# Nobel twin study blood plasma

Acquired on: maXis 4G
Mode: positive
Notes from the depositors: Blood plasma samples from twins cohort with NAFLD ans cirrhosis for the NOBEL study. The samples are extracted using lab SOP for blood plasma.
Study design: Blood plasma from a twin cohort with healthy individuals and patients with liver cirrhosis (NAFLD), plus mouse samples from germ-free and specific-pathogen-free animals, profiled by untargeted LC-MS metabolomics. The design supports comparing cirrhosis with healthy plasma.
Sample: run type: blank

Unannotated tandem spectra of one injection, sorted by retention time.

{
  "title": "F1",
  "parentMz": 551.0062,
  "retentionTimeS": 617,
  "MZ": [115.9645, 119.0862, 179.1113, 185.9508, 191.0665, 210.0048, 236.2500, 246.9173, 262.9701, 263.9014, 285.0098, 363.1700, 376.1797, 378.1250, 441.1812, 471.9806, 480.9934, 515.4431, 526.9889, 527.9860, 528.5046, 531.2506, 537.0037, 537.4987, 537.9944, 538.4913, 539.4934, 547.4973],
  "intensity": [30, 54, 16, 21, 15, 16, 19, 18, 17, 17, 15, 16, 16, 15, 18, 22, 38, 16, 21, 74, 32, 25, 100, 49, 24, 31, 20, 17]
}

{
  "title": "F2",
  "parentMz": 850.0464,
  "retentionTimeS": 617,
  "MZ": [131.8949, 184.0746, 212.9173, 299.9199, 359.9309, 431.9549, 675.9948, 679.4224, 695.9860, 807.9084, 807.9984, 809.0011, 850.0506],
  "intensity": [3, 5, 3, 5, 4, 3, 7, 5, 3, 4, 100, 18, 15]
}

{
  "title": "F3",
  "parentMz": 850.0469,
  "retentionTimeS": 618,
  "MZ": [151.0068, 155.0093, 212.9210, 226.9229, 227.9264, 228.9059, 236.9613, 245.9359, 246.9180, 248.9155, 319.9403, 348.9774, 431.9431, 543.9625, 675.9817, 677.0046, 808.0020, 809.0031, 850.0532],
  "intensity": [3, 3, 3, 4, 5, 4, 3, 7, 4, 4, 7, 5, 5, 5, 12, 4, 100, 24, 13]
}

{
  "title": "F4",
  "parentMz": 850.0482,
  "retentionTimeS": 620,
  "MZ": [184.0745, 227.9227, 245.9378, 248.9160, 299.9316, 431.9480, 675.9840, 676.9816, 807.8929, 807.9239, 808.0004, 809.0076, 810.0088, 850.0457],
  "intensity": [4, 4, 3, 6, 6, 3, 8, 3, 4, 4, 100, 17, 4, 14]
}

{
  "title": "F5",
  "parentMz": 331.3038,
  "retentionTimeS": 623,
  "MZ": [75.0266, 117.0559, 117.0738, 118.0783, 121.0648, 130.9556, 135.0830, 145.1049, 151.0749, 151.0840, 153.0942, 153.1602, 164.9113, 173.0044, 175.0203, 177.1272, 214.1125, 219.8664, 230.8674, 240.2632, 247.8845, 261.8883, 269.9484, 271.2348, 307.2152, 313.2875, 314.2788, 331.3046],
  "intensity": [22, 15, 22, 11, 11, 9, 15, 20, 8, 12, 13, 20, 11, 13, 14, 17, 17, 10, 8, 12, 19, 23, 13, 11, 24, 36, 9, 100]
}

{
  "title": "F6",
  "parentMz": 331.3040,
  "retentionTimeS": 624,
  "MZ": [75.0302, 83.0227, 91.0579, 95.0197, 103.0575, 115.9602, 117.0736, 123.9674, 135.0842, 139.0812, 150.9318, 157.1062, 165.1174, 169.0913, 177.1712, 178.0936, 229.1136, 240.2598, 266.9021, 288.0410, 288.2469, 295.2829, 295.8965, 313.2845, 315.6747, 325.8158, 329.2506, 331.3022],
  "intensity": [14, 16, 13, 14, 12, 12, 20, 12, 14, 15, 13, 14, 16, 13, 13, 13, 12, 12, 16, 13, 12, 16, 16, 25, 16, 13, 12, 100]
}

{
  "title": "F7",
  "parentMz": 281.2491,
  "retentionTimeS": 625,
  "MZ": [79.0409, 80.9488, 85.1016, 97.0657, 112.9226, 119.0893, 123.0804, 127.1013, 130.9299, 134.0993, 135.1048, 155.1063, 157.8919, 158.8867, 201.9248, 212.9227, 220.0179, 224.1405, 228.8740, 236.8761, 238.8867, 239.2323, 243.0254, 263.2329, 265.2593, 269.9155, 271.0662, 281.2507],
  "intensity": [18, 24, 31, 31, 15, 22, 19, 28, 19, 16, 36, 20, 16, 23, 16, 16, 24, 16, 16, 19, 19, 19, 25, 19, 24, 16, 17, 100]
}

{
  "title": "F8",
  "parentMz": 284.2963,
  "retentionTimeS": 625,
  "MZ": [79.0537, 100.0788, 115.0744, 115.9671, 123.1112, 134.0981, 134.9951, 135.1188, 171.1357, 186.0038, 186.1539, 192.8705, 194.8714, 215.9938, 216.8927, 220.9055, 228.8988, 230.8869, 233.9017, 238.8784, 239.8829, 240.8782, 243.8881, 249.8488, 261.8886, 261.9025, 282.2242, 284.2967],
  "intensity": [5, 11, 9, 9, 6, 7, 7, 8, 5, 8, 9, 6, 13, 7, 8, 6, 5, 8, 17, 7, 5, 11, 10, 8, 17, 19, 17, 100]
}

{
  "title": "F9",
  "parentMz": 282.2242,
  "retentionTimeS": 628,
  "MZ": [95.0875, 109.1003, 111.0429, 115.9647, 134.0978, 143.0717, 151.9380, 174.9743, 181.1561, 191.1812, 199.9223, 204.8790, 205.2049, 210.1892, 211.1348, 221.2264, 222.8905, 225.2228, 231.9513, 241.1036, 241.8599, 242.9905, 245.2158, 256.8904, 257.1635, 261.8961, 279.9012, 282.2234],
  "intensity": [16, 23, 11, 11, 16, 10, 7, 11, 17, 11, 8, 10, 7, 9, 8, 13, 7, 13, 7, 8, 7, 7, 7, 10, 16, 43, 9, 100]
}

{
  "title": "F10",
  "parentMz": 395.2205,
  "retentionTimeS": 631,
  "MZ": [114.9663, 115.9648, 131.0009, 158.9978, 170.0058, 170.9908, 174.9896, 179.0006, 184.0730, 185.0667, 187.0270, 197.0609, 199.0291, 200.9973, 201.0182, 251.0937, 313.1660, 331.1782, 332.1882, 333.1785, 333.8205, 349.1877, 351.1902, 367.2007, 368.2040, 369.1908, 372.2084, 373.2135],
  "intensity": [16, 15, 24, 19, 17, 24, 30, 17, 33, 19, 15, 17, 33, 29, 22, 16, 39, 50, 47, 24, 17, 89, 29, 100, 27, 30, 31, 23]
}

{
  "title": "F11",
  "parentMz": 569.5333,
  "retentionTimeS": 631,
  "MZ": [110.1039, 110.9741, 114.0690, 155.0734, 157.0792, 165.0871, 179.0663, 184.0789, 187.0219, 198.9720, 201.9841, 257.0835, 271.8415, 274.9315, 315.2206, 432.5140, 438.1682, 444.2264, 476.7424, 492.2165, 527.9905, 528.3850, 546.2581, 552.5259, 566.3351, 566.5686, 567.2791, 569.5343],
  "intensity": [5, 5, 4, 6, 6, 6, 5, 6, 4, 5, 4, 5, 5, 5, 5, 6, 6, 4, 5, 5, 6, 5, 4, 6, 9, 4, 8, 100]
}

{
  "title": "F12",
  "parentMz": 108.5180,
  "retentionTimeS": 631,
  "MZ": [77.0012, 78.9992, 80.0550, 85.0062, 86.0655, 87.0051, 88.0052, 88.1232, 89.0024, 95.0097, 96.0154, 97.0103, 98.0160, 101.9828, 106.0163],
  "intensity": [25, 25, 23, 42, 21, 43, 41, 22, 23, 20, 25, 79, 100, 6, 55]
}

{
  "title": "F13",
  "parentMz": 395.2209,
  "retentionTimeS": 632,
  "MZ": [124.9910, 141.0200, 153.0198, 155.0137, 156.9811, 158.9937, 167.0385, 173.0080, 173.9905, 174.9892, 189.0056, 191.0190, 199.0311, 286.9854, 313.1687, 315.1655, 315.8099, 321.1431, 331.1776, 349.1890, 350.3224, 351.1908, 353.2819, 354.1926, 367.1980, 369.2017, 372.1627, 372.1965],
  "intensity": [17, 19, 12, 17, 22, 29, 17, 14, 12, 25, 46, 20, 14, 13, 22, 33, 13, 14, 52, 55, 13, 38, 26, 29, 100, 30, 12, 24]
}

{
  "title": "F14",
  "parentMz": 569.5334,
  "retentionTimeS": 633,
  "MZ": [80.9458, 115.9561, 117.0899, 123.0423, 153.0022, 177.0369, 188.0937, 237.1120, 265.0868, 275.2332, 314.2883, 314.3049, 332.2107, 334.0899, 336.7957, 406.3374, 413.2989, 420.7787, 425.5059, 471.9883, 484.7477, 525.7426, 528.6492, 538.0259, 561.2501, 566.3340, 567.2805, 569.5365],
  "intensity": [10, 11, 12, 10, 10, 10, 14, 10, 11, 10, 10, 12, 15, 10, 11, 11, 18, 10, 13, 11, 10, 15, 11, 10, 13, 14, 18, 100]
}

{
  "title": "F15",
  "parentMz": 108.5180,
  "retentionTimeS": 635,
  "MZ": [88.0041, 89.0050, 90.9481, 92.9430, 94.9750, 95.9957, 96.0090, 96.9926, 98.0129, 106.0137],
  "intensity": [67, 78, 24, 15, 25, 37, 25, 14, 100, 53]
}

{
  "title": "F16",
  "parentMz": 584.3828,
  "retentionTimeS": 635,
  "MZ": [80.9490, 115.9618, 116.9631, 134.0878, 153.0186, 166.0939, 183.0462, 200.0216, 238.9283, 266.8796, 279.1663, 280.3390, 288.8879, 305.0694, 305.2446, 323.2923, 329.1463, 372.9031, 389.7416, 428.2404, 466.1786, 501.9041, 506.3443, 509.6953, 513.2220, 528.6223, 582.2715, 584.3862],
  "intensity": [11, 12, 13, 10, 12, 21, 10, 15, 11, 13, 13, 19, 13, 12, 10, 12, 12, 11, 16, 11, 17, 14, 10, 13, 15, 11, 14, 100]
}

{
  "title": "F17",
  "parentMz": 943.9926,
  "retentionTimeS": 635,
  "MZ": [80.9505, 111.0227, 118.9721, 161.0577, 197.0361, 219.0401, 219.0655, 234.9511, 243.0784, 247.1395, 295.8764, 296.8550, 341.3151, 375.0287, 379.2289, 420.7609, 454.7393, 461.2385, 569.1560, 572.6663, 603.1981, 611.5968, 658.7457, 785.4672, 825.5729, 840.8539, 879.3984, 943.9811],
  "intensity": [10, 20, 11, 11, 12, 12, 14, 13, 9, 9, 11, 9, 16, 12, 11, 10, 12, 9, 12, 10, 14, 10, 11, 16, 11, 10, 11, 100]
}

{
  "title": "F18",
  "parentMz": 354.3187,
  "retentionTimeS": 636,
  "MZ": [75.0267, 77.0065, 78.0032, 83.0865, 89.0403, 113.0768, 118.0770, 122.0697, 129.0717, 131.0957, 137.0613, 145.1051, 147.0872, 156.9795, 181.0869, 181.1581, 203.0249, 205.1694, 251.2767, 313.2101, 313.2939, 315.8167, 331.3054, 332.3082, 334.1274, 349.2732, 349.3226, 354.3185],
  "intensity": [12, 17, 6, 6, 6, 6, 6, 6, 5, 6, 8, 8, 6, 6, 6, 7, 7, 6, 6, 6, 25, 7, 100, 25, 8, 5, 10, 36]
}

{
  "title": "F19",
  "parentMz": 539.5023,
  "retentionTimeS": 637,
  "MZ": [81.0707, 89.0617, 97.0262, 133.0875, 137.0940, 141.0528, 155.0957, 167.0646, 168.8302, 171.0406, 177.1139, 179.9543, 223.0696, 226.0426, 268.0500, 284.0102, 328.8105, 355.0670, 359.0436, 361.9919, 368.7853, 371.1042, 373.0048, 397.1013, 475.4722, 484.7140, 497.2843, 537.3477],
  "intensity": [37, 53, 54, 44, 37, 52, 37, 40, 39, 42, 45, 60, 57, 38, 44, 37, 42, 69, 41, 44, 47, 100, 56, 59, 44, 44, 54, 46]
}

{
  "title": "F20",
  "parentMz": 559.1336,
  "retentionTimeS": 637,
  "MZ": [109.1009, 127.1539, 137.0109, 183.9982, 208.9496, 226.0426, 229.0477, 254.8098, 256.2584, 261.1154, 280.9590, 299.0790, 300.8075, 301.0603, 305.7819, 333.1862, 357.0628, 374.0939, 406.8008, 406.8935, 418.6761, 438.0508, 440.8047, 491.8637, 497.2781, 511.2938, 547.5037, 559.1341],
  "intensity": [10, 11, 9, 9, 8, 7, 7, 8, 8, 7, 8, 10, 9, 9, 8, 8, 8, 16, 13, 8, 7, 11, 9, 10, 10, 10, 7, 100]
}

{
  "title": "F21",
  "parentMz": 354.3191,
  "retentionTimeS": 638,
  "MZ": [85.0470, 93.0382, 95.0857, 113.0799, 115.9531, 121.0702, 129.0729, 131.0904, 135.0828, 137.1355, 147.0512, 162.9860, 166.0431, 171.0012, 190.9965, 198.8930, 220.9158, 247.1736, 295.2866, 309.8575, 313.2920, 317.2033, 331.3027, 333.8375, 349.3192, 350.3163, 351.8311, 354.3186],
  "intensity": [9, 24, 9, 11, 9, 10, 13, 17, 18, 13, 9, 9, 9, 12, 9, 10, 13, 9, 14, 18, 23, 11, 100, 9, 22, 12, 11, 43]
}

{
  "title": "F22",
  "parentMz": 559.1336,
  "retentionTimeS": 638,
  "MZ": [85.0997, 118.9810, 121.0611, 148.0732, 191.0047, 208.8670, 233.2022, 233.7805, 250.9893, 251.1251, 273.8639, 279.9649, 281.0451, 282.0519, 284.7730, 310.0631, 318.7342, 350.1207, 351.8108, 359.2423, 375.3101, 401.4274, 419.9949, 446.7226, 492.1179, 542.3221, 557.2900, 559.1374],
  "intensity": [14, 15, 15, 10, 10, 14, 13, 13, 12, 14, 15, 16, 10, 17, 14, 16, 13, 11, 15, 11, 10, 11, 15, 11, 13, 11, 10, 100]
}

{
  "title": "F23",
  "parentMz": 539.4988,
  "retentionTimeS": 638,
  "MZ": [82.9458, 133.0874, 166.0785, 186.8064, 199.0475, 207.0343, 209.0334, 210.9210, 220.1231, 223.0610, 224.0669, 225.0394, 225.0661, 251.0462, 269.9915, 285.0143, 286.0101, 299.0600, 300.0657, 304.8978, 355.0300, 355.0730, 356.0662, 372.1084, 380.3224, 400.2744, 537.3344, 537.5288],
  "intensity": [29, 35, 32, 30, 26, 69, 27, 25, 28, 100, 66, 48, 36, 28, 47, 28, 41, 40, 41, 28, 27, 52, 28, 43, 26, 34, 33, 58]
}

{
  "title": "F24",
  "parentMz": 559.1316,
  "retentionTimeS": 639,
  "MZ": [89.0588, 131.9691, 137.0603, 157.8595, 199.0541, 202.9023, 208.0306, 223.0576, 244.8786, 248.9890, 271.1045, 275.0461, 279.1545, 283.0255, 299.0510, 301.8395, 355.8917, 360.9776, 373.7819, 438.9245, 469.8645, 481.1215, 496.2456, 507.7373, 513.0872, 530.5484, 539.3153, 559.1328],
  "intensity": [3, 3, 4, 3, 3, 3, 4, 3, 3, 3, 4, 3, 6, 4, 3, 4, 3, 3, 3, 4, 3, 3, 4, 4, 3, 3, 4, 100]
}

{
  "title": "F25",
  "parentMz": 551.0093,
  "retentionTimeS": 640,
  "MZ": [95.0105, 99.0431, 115.9649, 123.0371, 140.9966, 167.0567, 207.0352, 223.0581, 225.0430, 226.0404, 266.9993, 268.0086, 281.0480, 285.0105, 288.1429, 297.0736, 299.0567, 371.1029, 372.1121, 480.9787, 527.9876, 531.2213, 536.9931, 537.4843, 537.9897, 538.4946, 548.4948, 549.2508],
  "intensity": [42, 17, 37, 26, 18, 22, 27, 33, 41, 36, 34, 20, 19, 38, 20, 22, 20, 61, 22, 22, 54, 21, 100, 35, 33, 61, 21, 19]
}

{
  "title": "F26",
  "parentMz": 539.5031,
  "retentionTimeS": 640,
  "MZ": [149.0617, 150.0416, 156.8869, 209.0096, 223.0624, 225.0495, 266.9994, 268.9794, 270.9239, 281.0533, 283.0572, 285.0106, 286.0276, 299.0676, 300.0642, 355.0715, 356.0693, 357.0724, 357.1404, 359.9601, 371.1070, 372.1079, 372.1704, 373.1123, 374.1005, 450.7075, 537.2722, 537.3160],
  "intensity": [21, 22, 21, 29, 52, 52, 59, 20, 18, 20, 36, 42, 17, 32, 46, 100, 41, 27, 18, 23, 70, 22, 17, 40, 21, 18, 26, 17]
}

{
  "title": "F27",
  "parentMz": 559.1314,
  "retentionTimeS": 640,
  "MZ": [135.9903, 153.0511, 168.0068, 192.0061, 192.9969, 197.0647, 215.0188, 229.0440, 235.0189, 250.1475, 274.9675, 277.2082, 282.8979, 299.0792, 301.0663, 308.1416, 315.1894, 371.0989, 373.0973, 374.0993, 405.2794, 431.0883, 446.7641, 496.2028, 496.6765, 521.7860, 557.2819, 559.1328],
  "intensity": [3, 2, 2, 2, 2, 2, 2, 3, 2, 2, 2, 3, 3, 2, 3, 4, 4, 3, 4, 4, 2, 2, 2, 3, 2, 3, 3, 100]
}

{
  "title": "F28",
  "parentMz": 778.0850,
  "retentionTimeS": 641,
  "MZ": [134.9968, 141.0497, 146.9844, 165.9558, 170.0112, 177.9837, 184.0764, 184.8880, 225.9309, 243.9438, 255.0173, 296.9273, 297.9066, 349.1514, 368.7586, 435.3347, 449.9594, 460.0266, 481.3153, 491.3580, 513.9816, 561.9722, 570.6599, 693.9905, 694.7955, 695.0005, 695.9930, 736.0389],
  "intensity": [7, 7, 8, 7, 8, 9, 18, 8, 22, 16, 8, 15, 8, 8, 9, 8, 9, 9, 11, 7, 8, 16, 10, 100, 7, 23, 7, 27]
}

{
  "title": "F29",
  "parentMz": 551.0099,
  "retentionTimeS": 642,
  "MZ": [95.0071, 115.9657, 136.8965, 199.0661, 207.0341, 223.0622, 225.0443, 248.9660, 266.9995, 281.0496, 281.1151, 285.0119, 299.0657, 315.1560, 355.0696, 356.0811, 371.1040, 399.8541, 413.9352, 431.9734, 441.4825, 473.4845, 526.4880, 527.9871, 528.8180, 529.9878, 536.9982, 537.9964],
  "intensity": [17, 25, 12, 13, 20, 46, 70, 15, 20, 28, 13, 56, 28, 14, 42, 18, 100, 14, 14, 14, 13, 13, 12, 44, 13, 16, 34, 20]
}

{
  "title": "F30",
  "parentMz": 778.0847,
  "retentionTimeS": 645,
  "MZ": [146.9795, 155.9829, 184.0741, 185.0743, 191.1813, 220.1834, 233.9833, 317.9398, 327.9781, 347.9941, 349.1658, 354.9755, 357.9548, 410.1175, 500.0099, 561.9642, 562.9845, 633.8256, 673.9817, 693.9926, 694.9824, 695.9691, 734.1245, 736.0393, 737.0351, 757.9587, 774.6559, 778.0941],
  "intensity": [9, 7, 13, 6, 7, 7, 8, 11, 7, 6, 9, 7, 10, 7, 6, 9, 7, 6, 7, 100, 15, 9, 8, 40, 7, 7, 9, 11]
}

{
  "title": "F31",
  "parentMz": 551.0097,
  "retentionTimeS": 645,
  "MZ": [82.9455, 86.0960, 89.0047, 97.0838, 111.0871, 115.9644, 117.9605, 123.0418, 126.9477, 129.9480, 133.9729, 219.2142, 223.0649, 324.1920, 341.9434, 371.0945, 373.0816, 381.2808, 454.8355, 527.9965, 528.5029, 528.9966, 529.4935, 537.0016, 537.9956, 539.4985, 549.0959, 549.3086],
  "intensity": [13, 12, 15, 13, 19, 24, 21, 14, 19, 19, 18, 13, 18, 13, 24, 19, 13, 16, 14, 100, 30, 35, 38, 43, 36, 24, 13, 13]
}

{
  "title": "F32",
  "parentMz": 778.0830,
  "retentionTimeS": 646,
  "MZ": [121.1021, 145.0104, 154.9991, 156.9782, 180.9739, 184.0754, 186.0767, 225.9267, 228.9065, 267.0042, 285.0076, 299.0670, 366.1573, 401.9608, 404.7593, 411.9417, 449.9543, 474.6735, 540.2211, 561.9815, 579.9737, 670.9974, 688.6151, 693.9913, 694.9714, 695.0089, 736.0353, 756.6461],
  "intensity": [8, 11, 9, 8, 9, 36, 10, 11, 9, 7, 12, 8, 11, 10, 10, 9, 12, 10, 8, 29, 7, 7, 10, 100, 9, 12, 26, 8]
}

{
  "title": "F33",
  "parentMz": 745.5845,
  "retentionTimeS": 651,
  "MZ": [81.0722, 99.1194, 173.0116, 184.0714, 241.0291, 267.2703, 341.3038, 359.3105, 381.2897, 381.3110, 382.3001, 386.2751, 387.2755, 387.7798, 388.2769, 388.7774, 389.2733, 389.7770, 433.2460, 434.2499, 435.2372, 507.2857, 564.9327, 566.4268, 566.9277, 567.4354, 568.4332, 742.4390],
  "intensity": [6, 5, 5, 12, 8, 5, 20, 5, 5, 5, 17, 6, 100, 32, 37, 23, 14, 8, 21, 5, 7, 9, 6, 13, 14, 10, 6, 8]
}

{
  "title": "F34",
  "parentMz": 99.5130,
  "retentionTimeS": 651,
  "MZ": [76.9332, 78.9984, 84.1094, 87.0066, 88.0051, 88.1219, 89.0019, 92.9718, 97.0102, 98.0101],
  "intensity": [3, 5, 4, 4, 69, 5, 9, 5, 100, 4]
}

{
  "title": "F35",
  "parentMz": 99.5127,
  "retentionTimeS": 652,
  "MZ": [78.9992, 79.9987, 88.0054, 88.0236, 89.0015, 93.0003, 94.0036, 97.0105, 98.0067],
  "intensity": [20, 12, 44, 6, 9, 6, 5, 100, 16]
}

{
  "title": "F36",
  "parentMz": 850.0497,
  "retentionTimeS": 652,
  "MZ": [184.0755, 227.9215, 245.9351, 248.9156, 317.9368, 543.9668, 675.9779, 695.9828, 808.0016, 809.0013, 850.0400],
  "intensity": [5, 4, 5, 5, 4, 5, 11, 4, 100, 17, 15]
}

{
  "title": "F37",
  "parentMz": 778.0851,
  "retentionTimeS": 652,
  "MZ": [110.1037, 126.0046, 149.9453, 165.9434, 184.0735, 210.9221, 225.9315, 228.9355, 244.9498, 257.9643, 277.9314, 285.0200, 297.9297, 312.0157, 359.2525, 381.3051, 429.9535, 455.2271, 469.9351, 541.9717, 561.9661, 687.3634, 693.8906, 693.9902, 695.0078, 745.6157, 760.5879, 775.6695],
  "intensity": [6, 6, 7, 11, 40, 6, 5, 11, 5, 7, 5, 6, 8, 6, 5, 9, 8, 5, 5, 8, 6, 6, 5, 100, 8, 5, 5, 8]
}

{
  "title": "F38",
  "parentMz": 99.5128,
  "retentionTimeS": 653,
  "MZ": [79.0004, 79.0184, 83.9967, 87.0064, 88.0048, 89.0011, 96.0090, 97.0103, 98.0070],
  "intensity": [11, 3, 3, 4, 24, 21, 4, 100, 28]
}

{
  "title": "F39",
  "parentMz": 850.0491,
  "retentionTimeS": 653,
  "MZ": [161.9435, 175.9878, 184.0732, 245.9363, 247.9343, 299.9377, 359.9441, 451.9554, 543.9598, 675.9823, 808.0013, 808.7189, 809.0058, 810.0086, 850.0441],
  "intensity": [3, 5, 3, 5, 3, 4, 4, 4, 5, 11, 100, 3, 20, 4, 20]
}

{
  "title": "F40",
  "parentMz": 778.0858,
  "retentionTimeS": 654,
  "MZ": [80.9487, 175.9883, 184.0733, 223.0663, 231.9089, 235.2073, 243.9341, 244.9263, 299.0345, 348.9575, 358.8136, 389.9406, 414.7678, 434.7397, 440.2201, 443.3506, 452.8744, 493.8311, 501.9511, 561.9754, 580.6047, 591.2208, 667.3319, 693.9868, 695.0109, 709.9734, 736.0588, 755.0076],
  "intensity": [23, 11, 37, 11, 13, 14, 14, 11, 13, 11, 14, 11, 13, 12, 11, 17, 11, 11, 12, 22, 13, 11, 12, 100, 12, 12, 18, 15]
}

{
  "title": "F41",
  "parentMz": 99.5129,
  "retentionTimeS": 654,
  "MZ": [78.9999, 79.9968, 88.0051, 89.0044, 93.9998, 97.0101, 98.0081],
  "intensity": [9, 9, 66, 7, 3, 100, 41]
}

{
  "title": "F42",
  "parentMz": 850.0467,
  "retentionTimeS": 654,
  "MZ": [111.0227, 153.9891, 184.0756, 227.9258, 245.9365, 319.9234, 675.9968, 807.9986, 809.0162, 809.9988, 850.0503],
  "intensity": [3, 3, 4, 3, 5, 3, 4, 100, 12, 3, 15]
}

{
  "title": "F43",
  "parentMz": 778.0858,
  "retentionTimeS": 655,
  "MZ": [130.0299, 181.0886, 184.0763, 197.0795, 208.9249, 243.9398, 274.9434, 275.9895, 279.9518, 284.8318, 292.6783, 317.8147, 317.9340, 320.9164, 371.0741, 381.6883, 423.1671, 472.1414, 492.7567, 521.9522, 561.9803, 636.9113, 693.8697, 693.9271, 693.9975, 694.9948, 696.0128, 736.0394],
  "intensity": [10, 18, 45, 18, 10, 17, 10, 10, 9, 13, 11, 9, 10, 9, 10, 14, 9, 12, 16, 9, 13, 10, 11, 10, 100, 22, 11, 36]
}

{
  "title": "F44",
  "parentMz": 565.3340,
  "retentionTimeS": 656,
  "MZ": [99.0450, 110.0221, 119.0851, 151.1110, 174.0050, 190.9251, 201.0208, 214.1140, 221.0221, 227.0844, 231.9025, 249.1421, 253.1126, 260.8346, 284.3157, 305.1735, 326.0153, 334.1516, 336.7310, 344.7731, 394.6585, 438.6765, 472.8299, 523.8153, 524.4059, 534.3432, 548.3947, 565.3345],
  "intensity": [10, 14, 12, 8, 8, 9, 8, 12, 11, 12, 9, 15, 10, 9, 8, 10, 9, 9, 8, 8, 9, 11, 11, 9, 10, 10, 11, 100]
}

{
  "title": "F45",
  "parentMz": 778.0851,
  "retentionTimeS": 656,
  "MZ": [184.0845, 208.9298, 210.9018, 225.9300, 243.9405, 256.1208, 257.9793, 266.8225, 284.8242, 299.0016, 317.9431, 335.1060, 361.2305, 387.7118, 413.2383, 418.2134, 449.9481, 489.3799, 558.7522, 616.5685, 669.6234, 693.6813, 693.9902, 694.9897, 716.7299, 736.0417, 774.6846, 775.6641],
  "intensity": [15, 11, 7, 9, 26, 8, 12, 8, 8, 9, 19, 7, 10, 11, 10, 7, 7, 8, 11, 9, 8, 7, 100, 13, 8, 43, 10, 9]
}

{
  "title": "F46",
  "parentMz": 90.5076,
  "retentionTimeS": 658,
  "MZ": [78.9327, 79.0007, 84.9520, 88.0041, 89.0022],
  "intensity": [8, 23, 15, 100, 17]
}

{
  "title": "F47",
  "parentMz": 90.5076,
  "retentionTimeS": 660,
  "MZ": [78.9983, 79.9960, 83.9979, 84.9448, 85.8656, 88.0052, 88.0260, 89.0036],
  "intensity": [56, 15, 56, 14, 15, 100, 29, 26]
}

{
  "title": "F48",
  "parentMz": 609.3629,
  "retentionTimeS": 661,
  "MZ": [80.9490, 89.0574, 97.1014, 131.1057, 133.9738, 147.0052, 155.0680, 177.1164, 182.9947, 184.8888, 225.0356, 243.8864, 290.8562, 290.9139, 323.1053, 357.1917, 358.8148, 375.1613, 381.1941, 386.1015, 395.2769, 473.4055, 502.3312, 507.3577, 532.2453, 545.1302, 607.3313, 609.3661],
  "intensity": [8, 11, 8, 8, 11, 10, 11, 10, 10, 8, 9, 7, 8, 8, 11, 8, 10, 8, 7, 13, 7, 12, 8, 13, 12, 12, 8, 100]
}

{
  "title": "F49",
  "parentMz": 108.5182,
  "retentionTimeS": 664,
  "MZ": [77.9970, 87.0069, 88.0042, 88.0440, 91.9626, 97.0075, 98.0142, 106.0146],
  "intensity": [24, 21, 32, 5, 10, 54, 100, 11]
}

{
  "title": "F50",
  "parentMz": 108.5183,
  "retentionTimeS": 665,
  "MZ": [79.0038, 88.0058, 89.9054, 96.0116, 97.0118, 98.0159, 100.0135, 106.0146],
  "intensity": [21, 100, 18, 38, 75, 67, 40, 50]
}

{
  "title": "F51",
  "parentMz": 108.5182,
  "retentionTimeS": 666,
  "MZ": [79.9393, 81.0688, 86.0069, 87.0042, 87.9247, 88.0029, 89.9065, 93.0596, 93.9543, 96.0125, 97.0111, 97.0687, 98.0133, 98.9984, 106.0166, 107.0132],
  "intensity": [12, 11, 11, 8, 7, 21, 10, 11, 12, 24, 100, 16, 40, 15, 51, 10]
}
